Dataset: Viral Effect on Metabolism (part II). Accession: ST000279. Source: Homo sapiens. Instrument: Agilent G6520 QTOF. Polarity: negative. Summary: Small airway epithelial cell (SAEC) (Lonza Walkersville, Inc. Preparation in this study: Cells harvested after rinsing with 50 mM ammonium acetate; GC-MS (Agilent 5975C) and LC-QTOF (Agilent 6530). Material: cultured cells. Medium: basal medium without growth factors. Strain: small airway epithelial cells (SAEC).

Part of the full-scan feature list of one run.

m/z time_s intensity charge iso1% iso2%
479.184 629 1.6e3 - - -
650.302 629 1.4e3 - - -
1034.304 629 1.3e3 1 80 -
335.067 630 3.1e3 - - -
789.122 630 2.6e3 1 34 -
840.253 630 2.0e3 - - -
359.030 630 1.7e3 - - -
930.253 630 1.6e3 - - -
199.170 630 1.2e3 - - -
780.027 630 1.2e3 - - -
1036.215 630 1.1e3 - - -
389.117 631 3.6e3 - - -
604.140 631 3.0e3 - - -
470.117 631 2.0e3 - - -
687.120 631 2.0e3 1 31 -
862.239 631 1.9e3 - - -
390.115 631 1.7e3 - - -
649.193 631 1.7e3 - - -
188.940 631 1.6e3 - - -
515.166 631 1.6e3 - - -
923.180 631 1.1e3 - - -
1014.212 631 1.1e3 - - -
766.160 631 1.0e3 - - -
945.216 632 3.5e3 1 49 -
275.049 632 2.9e3 - - -
253.217 632 1.4e3 - - -
1035.309 632 1.2e3 - - -
617.130 632 1.1e3 - - -
1124.299 633 3.3e3 1 75 33
456.196 633 1.8e3 - - -
881.025 633 1.6e3 - - -
708.123 633 1.5e3 - - -
909.176 633 1.4e3 - - -
773.221 634 2.7e3 1 38 -
241.091 634 2.7e3 - - -
1146.281 634 2.4e3 1 82 -
1033.303 634 2.2e3 - - -
1189.243 634 1.7e3 - - -
795.205 634 1.6e3 - - -
258.060 634 1.5e3 - - -
